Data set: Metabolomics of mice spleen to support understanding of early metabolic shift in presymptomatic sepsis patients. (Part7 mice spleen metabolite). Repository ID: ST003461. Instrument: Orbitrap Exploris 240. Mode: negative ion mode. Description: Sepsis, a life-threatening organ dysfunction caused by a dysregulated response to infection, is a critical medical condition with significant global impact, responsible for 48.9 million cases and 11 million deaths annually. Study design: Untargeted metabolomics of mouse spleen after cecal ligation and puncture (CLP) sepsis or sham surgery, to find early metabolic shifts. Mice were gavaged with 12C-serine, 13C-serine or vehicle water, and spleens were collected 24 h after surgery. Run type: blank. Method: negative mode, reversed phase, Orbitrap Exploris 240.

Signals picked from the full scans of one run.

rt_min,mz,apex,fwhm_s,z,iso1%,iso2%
8.34,206.973,1.0e6,57,-,-,-
8.34,248.904,2.8e5,63,-,-,-
8.35,169.925,2.1e5,63,-,-,-
8.36,135.902,2.2e6,63,-,-,-
8.36,225.897,2.0e6,63,-,-,-
8.36,127.870,8.4e5,58,-,-,-
8.36,167.928,6.6e5,63,-,-,-
8.36,142.914,2.9e5,4,-,-,-
8.36,119.908,2.0e5,45,-,-,-
8.37,243.890,1.8e5,63,-,-,-
8.37,91.912,1.3e5,59,-,-,-
8.37,219.951,1.1e5,9,-,-,-
8.39,227.894,6.3e5,63,1,5,-
8.39,133.907,1.3e5,53,-,-,-
8.40,472.834,5.2e5,96,-,-,-
8.41,343.260,2.6e5,3,-,-,-
8.44,328.213,2.1e5,3,-,-,-
8.44,223.900,1.0e5,13,-,-,-
8.45,328.827,1.2e5,57,-,-,-
8.48,239.067,3.4e5,3,-,-,-
8.50,224.896,4.8e5,57,-,-,-
8.50,201.889,3.8e5,57,-,-,-
8.50,240.872,1.2e5,50,-,-,-
8.51,217.866,8.5e5,60,-,-,-
8.51,150.877,1.4e5,55,-,-,-
8.52,265.148,3.9e6,3,1,13,4
8.52,333.135,2.1e5,3,-,-,-
8.52,350.125,1.7e5,3,-,-,-
8.52,401.123,1.0e5,3,-,-,-
8.55,214.867,1.1e5,51,-,-,-
8.57,219.863,1.7e5,57,-,-,-
8.57,365.140,1.6e5,8,-,-,-
8.58,297.153,2.1e6,8,1,17,5
8.58,129.867,1.3e5,59,-,-,-
8.59,125.873,1.3e6,59,-,-,-
8.59,213.915,3.8e5,63,-,-,-
8.59,238.875,3.1e5,57,-,-,-
8.59,205.840,2.5e5,55,-,-,-
8.59,203.886,2.4e5,59,-,-,-
8.60,215.869,1.2e6,62,-,-,-
8.60,137.899,7.0e5,63,-,-,-
8.60,148.879,3.9e5,57,-,-,-
8.60,207.837,2.7e5,53,-,-,-
8.60,163.847,1.0e5,57,-,-,-
8.62,378.918,1.2e5,62,-,-,-
8.67,279.906,1.7e5,57,-,-,-
8.67,228.846,1.6e5,53,-,-,-
8.67,159.897,1.2e5,47,-,-,-
8.67,524.849,1.1e5,54,-,-,-
8.68,161.850,1.3e5,43,-,-,-
8.69,313.239,2.7e5,3,1,15,-
8.69,183.848,2.3e5,56,-,-,-
8.70,185.845,1.2e5,56,-,-,-
8.72,394.890,4.8e5,99,-,-,-
8.74,349.836,1.8e5,51,-,-,-
8.74,226.892,1.7e5,49,-,-,-
8.75,234.924,4.6e5,62,-,-,-
8.75,123.902,2.1e5,58,-,-,-
8.75,158.908,1.9e5,60,-,-,-
8.75,443.831,1.2e5,66,-,-,-
8.77,192.993,3.6e5,63,-,-,-
8.79,92.920,1.0e5,3,-,-,-
8.80,547.204,3.3e5,5,-,-,-
8.80,548.196,3.0e5,6,1,39,-
8.80,569.206,1.6e5,6,-,-,-
8.80,560.182,1.4e5,5,-,-,-
8.80,255.929,1.4e5,7,-,-,-
8.80,203.087,1.1e5,3,-,-,-
8.81,411.305,2.7e7,3,1,27,4
8.81,457.311,2.3e7,3,1,28,5
8.81,112.986,5.6e6,9,-,-,-
8.81,823.619,3.6e6,3,1,49,17
8.81,525.299,3.0e6,3,1,28,7
8.81,68.996,2.5e6,10,-,-,-
8.81,479.293,2.3e6,4,1,30,7
8.81,474.301,1.6e6,3,1,31,-
8.81,447.282,1.5e6,3,1,26,31
8.81,202.079,1.2e6,4,1,15,-
8.81,845.601,1.1e6,3,1,66,16
8.81,511.230,1.1e6,3,1,24,-
8.81,547.281,8.2e5,4,1,23,7
8.81,470.288,6.9e5,3,1,22,-
8.81,876.530,6.6e5,3,1,59,-
8.81,540.234,4.8e5,3,1,37,17
8.81,552.234,4.7e5,3,1,35,32
8.81,102.949,4.3e5,100,-,-,-
8.81,657.161,3.8e5,4,1,35,33
8.81,912.506,3.4e5,3,1,83,53
8.81,132.868,3.4e5,25,-,-,-
8.81,579.218,3.3e5,4,1,39,-
8.81,693.211,3.1e5,5,1,27,33
8.81,541.263,3.0e5,4,-,-,-
8.81,538.166,2.9e5,5,1,49,-
8.81,421.227,2.9e5,4,1,19,-
8.81,537.176,2.9e5,4,-,-,-
8.81,923.544,2.8e5,3,1,52,34
8.81,615.268,2.3e5,5,1,31,-
8.81,496.285,2.2e5,3,-,-,-
8.81,403.953,2.1e5,7,1,20,-
8.81,557.197,2.0e5,3,-,-,-
8.81,913.587,1.7e5,3,1,67,-
8.81,725.149,1.6e5,5,1,55,-
8.81,136.863,1.6e5,9,-,-,-
8.81,197.963,1.5e5,22,-,-,-
8.81,265.148,1.5e5,5,-,-,-
8.81,543.257,1.5e5,3,-,-,-
8.81,555.197,1.4e5,3,-,-,-
8.81,494.229,1.3e5,3,-,-,-
8.81,110.976,1.3e5,4,-,-,-
8.81,91.514,1.2e5,3,-,-,-
8.81,469.264,1.1e5,3,-,-,-
8.81,554.197,1.1e5,4,-,-,-
8.81,793.136,1.1e5,5,1,61,-
8.81,647.205,1.0e5,5,1,53,-
8.82,556.228,1.8e6,5,-,-,-
8.82,557.233,1.2e6,5,1,25,24
8.82,723.482,6.7e5,3,1,47,-
8.82,625.223,5.6e5,5,1,26,24
8.82,536.171,4.3e5,5,-,-,-
8.82,456.304,2.2e5,3,-,-,-
8.82,609.251,2.0e5,5,1,24,-
8.82,527.275,2.0e5,5,1,26,-
8.82,410.299,2.0e5,4,-,-,-
8.82,501.202,1.8e5,3,-,-,-
8.82,703.167,1.7e5,4,-,-,-
8.82,624.215,1.7e5,5,-,-,-
8.82,598.240,1.6e5,2,-,-,-
8.82,761.198,1.6e5,5,1,25,-
8.82,565.239,1.5e5,4,1,46,-
8.82,390.907,1.5e5,8,-,-,-
8.82,620.223,1.3e5,5,1,37,-
8.82,692.204,1.2e5,5,-,-,-
8.82,715.200,1.1e5,4,1,48,-
8.82,376.891,1.1e5,9,-,-,-
8.83,546.199,8.2e5,6,-,-,-
8.83,559.176,2.1e5,5,-,-,-
8.83,570.211,1.0e5,5,-,-,-
8.84,384.161,1.6e5,19,1,32,-
8.84,446.161,1.5e5,3,-,-,-
8.84,393.250,1.2e5,3,-,-,-
8.85,436.132,1.6e5,3,-,-,-
8.86,309.174,3.0e6,4,1,14,-
8.86,377.162,1.1e5,3,-,-,-
8.94,532.020,1.6e6,3,1,41,21
8.94,125.873,1.2e6,37,1,3,-
8.94,521.991,5.7e5,3,1,42,59
8.94,544.998,1.8e5,3,-,-,-
8.95,223.901,1.0e5,8,-,-,-
8.96,311.169,4.3e6,7,1,18,4
8.96,379.156,2.8e5,7,1,23,-
8.96,457.099,1.3e5,5,1,24,-
8.96,447.144,1.2e5,7,-,-,-
8.96,525.087,1.1e5,5,-,-,-
8.96,396.146,1.0e5,7,-,-,-
9.01,133.907,1.4e5,26,-,-,-
9.05,408.101,2.1e5,4,-,-,-
9.06,418.130,1.3e5,4,-,-,-
9.06,398.072,1.1e5,3,-,-,-
9.07,353.200,2.1e6,4,1,18,4
9.08,436.132,8.1e5,4,1,20,32
9.08,393.250,3.8e5,5,1,23,-
9.08,474.106,3.0e5,4,1,19,11
9.08,495.116,2.6e5,4,1,32,36
9.08,459.139,2.4e5,5,1,26,-
9.08,514.148,1.2e5,4,-,-,-
9.09,446.161,8.1e5,4,1,23,-
9.09,472.109,4.9e5,4,-,-,-
9.11,101.934,2.3e5,7,-,-,-
9.11,223.902,1.1e5,11,-,-,-
9.14,443.332,1.7e5,3,-,-,-
9.18,506.205,1.0e5,4,-,-,-
9.19,421.227,4.2e6,4,1,22,3
9.19,397.227,1.1e6,4,1,18,-
9.19,489.214,2.2e5,4,-,-,-
9.19,557.202,1.5e5,3,-,-,-
9.27,398.072,6.7e5,3,1,15,57
9.27,408.101,3.7e5,4,1,21,38
9.27,421.079,2.0e5,4,-,-,-
9.27,418.129,1.3e5,4,-,-,-
9.27,520.162,1.1e5,3,-,-,-
9.28,441.253,7.8e5,3,1,20,-
9.28,709.991,1.7e5,5,1,36,-
9.28,373.204,1.3e5,4,-,-,-
9.34,219.951,1.1e5,26,-,-,-
9.37,485.279,5.1e5,3,1,26,-
9.42,223.902,1.2e5,14,-,-,-
9.43,293.179,2.0e6,4,1,13,4
9.43,529.306,3.2e5,4,1,22,-
9.45,325.184,4.5e6,7,1,20,4
9.45,393.172,3.1e5,7,1,20,-
9.45,461.159,1.3e5,7,-,-,-
9.45,471.115,1.3e5,7,-,-,-
9.45,410.162,1.1e5,8,-,-,-
9.50,573.332,2.4e5,3,1,35,-
9.54,617.358,1.4e5,3,1,32,-
9.56,112.986,2.9e6,21,-,-,-
9.56,223.902,1.3e5,7,-,-,-
9.61,125.873,1.4e6,50,-,-,-
9.61,223.901,1.1e5,11,-,-,-
9.61,134.895,1.1e5,3,-,-,-
9.66,223.902,1.3e5,9,-,-,-
9.92,219.951,1.2e5,32,-,-,-
9.95,133.907,1.6e5,47,-,-,-
9.96,337.206,7.5e5,4,1,17,-
9.96,223.901,1.1e5,5,-,-,-
9.99,606.039,4.1e5,4,1,46,28
9.99,596.010,2.2e5,4,1,38,62
10.00,223.901,1.2e5,3,-,-,-
10.04,339.200,2.1e6,5,1,20,4
10.04,407.187,1.2e5,6,-,-,-
10.05,112.986,2.8e6,51,-,-,-
10.06,328.099,2.6e5,5,1,25,-
10.09,129.936,9.2e5,158,-,-,-
10.09,98.939,1.2e5,4,-,-,-
10.15,219.951,1.2e5,21,-,-,-
10.16,223.902,1.1e5,9,-,-,-
10.27,381.232,4.1e5,4,1,19,-
10.31,223.901,1.2e5,7,-,-,-
10.32,102.949,3.8e5,43,-,-,-
10.39,223.901,1.0e5,7,-,-,-
10.43,145.931,3.2e6,139,-,-,-
10.43,223.901,1.3e5,26,-,-,-
10.46,425.258,2.6e5,5,1,21,-
10.46,219.951,1.2e5,7,-,-,-
10.53,219.951,1.0e5,5,-,-,-
10.62,469.284,1.9e5,5,1,28,-
10.63,219.951,1.3e5,14,-,-,-
10.74,513.311,1.1e5,5,-,-,-
10.78,112.986,2.6e6,5,-,-,-
10.92,223.901,1.1e5,11,-,-,-
10.94,219.951,1.2e5,16,-,-,-
10.99,223.901,1.2e5,9,-,-,-
11.11,135.902,2.7e6,138,-,-,-
11.11,125.873,1.5e6,47,-,-,-
11.13,102.949,3.9e5,66,-,-,-
11.14,223.901,1.2e5,10,-,-,-
11.17,219.951,1.2e5,7,-,-,-
11.18,112.986,2.6e6,27,-,-,-
11.23,132.868,2.9e5,74,-,-,-
11.23,223.901,1.1e5,5,-,-,-
11.23,219.951,1.1e5,6,-,-,-
11.25,125.873,1.4e6,3,-,-,-
11.29,112.986,2.6e6,4,-,-,-
11.32,219.951,1.1e5,7,-,-,-
11.35,223.901,1.1e5,6,-,-,-
11.39,219.951,1.2e5,6,-,-,-
11.47,223.901,1.1e5,7,-,-,-
11.51,223.901,1.4e5,3,-,-,-
11.60,125.873,1.5e6,33,-,-,-
11.65,219.951,1.2e5,20,-,-,-
11.71,223.901,1.4e5,22,-,-,-
11.88,125.873,1.4e6,11,-,-,-
11.92,223.901,1.2e5,11,-,-,-
11.94,219.951,1.2e5,16,-,-,-
12.04,219.951,1.1e5,9,-,-,-
12.12,135.902,2.8e6,62,-,-,-
12.12,112.986,2.7e6,51,-,-,-
12.12,125.873,1.4e6,10,-,-,-
12.22,223.902,1.3e5,20,-,-,-
12.22,219.951,1.2e5,5,-,-,-
12.27,132.868,3.2e5,57,-,-,-
12.36,219.951,1.2e5,14,-,-,-
12.38,112.986,2.6e6,41,-,-,-
12.38,223.901,1.2e5,7,-,-,-
12.52,135.902,2.8e6,28,1,2,-
12.52,219.951,1.5e5,22,-,-,-
12.52,223.901,1.2e5,6,-,-,-
12.63,145.931,3.4e6,104,-,-,-
12.68,135.902,2.8e6,14,-,-,-
12.68,125.873,1.5e6,32,-,-,-
12.70,132.868,2.7e5,5,-,-,-
12.85,219.951,1.1e5,9,-,-,-
12.93,223.901,1.3e5,27,-,-,-
12.94,135.902,2.6e6,24,-,-,-
12.94,125.873,1.5e6,34,-,-,-
12.95,219.951,1.3e5,7,-,-,-
13.02,112.986,2.6e6,24,-,-,-
13.02,464.164,1.1e5,5,1,29,40
13.03,454.135,1.3e5,5,1,21,61
13.08,223.901,1.3e5,38,-,-,-
13.19,219.951,1.2e5,16,-,-,-
13.33,145.931,3.7e6,44,-,-,-
13.33,125.873,1.5e6,7,-,-,-
13.33,219.951,1.3e5,7,-,-,-
13.35,102.949,3.9e5,124,-,-,-
13.43,125.873,1.5e6,4,-,-,-
13.43,219.951,1.3e5,19,-,-,-
13.61,125.873,1.5e6,23,-,-,-
13.72,223.901,1.0e5,4,-,-,-
13.79,219.951,1.3e5,14,-,-,-
13.80,223.901,1.4e5,9,-,-,-
13.98,135.902,3.0e6,101,-,-,-
13.99,223.901,1.2e5,11,-,-,-
14.06,219.951,1.4e5,23,-,-,-
14.08,125.873,1.5e6,20,-,-,-
14.11,223.901,1.3e5,6,-,-,-
14.15,223.902,1.4e5,13,-,-,-
14.19,125.873,1.5e6,34,-,-,-
14.28,200.859,1.3e5,3,-,-,-
14.28,241.914,1.0e5,3,-,-,-
14.42,112.986,3.0e6,101,-,-,-
14.42,474.193,3.4e5,14,1,26,-
14.43,450.184,1.2e5,13,-,-,-
14.44,100.934,2.8e6,27,-,-,-
14.44,412.192,8.3e5,10,1,32,-
14.44,464.164,2.1e5,12,1,27,29
14.44,425.170,2.1e5,10,1,23,-
14.44,460.213,1.9e5,13,1,26,-
14.44,383.190,1.9e5,7,-,-,-
14.44,98.939,1.6e5,4,-,-,-
14.44,454.135,1.5e5,14,-,-,-
14.44,402.164,1.2e5,12,-,-,-
14.51,223.902,1.2e5,18,-,-,-
14.76,100.934,2.0e6,5,-,-,-
14.77,125.873,1.4e6,3,-,-,-
14.93,200.859,1.0e5,3,-,-,-
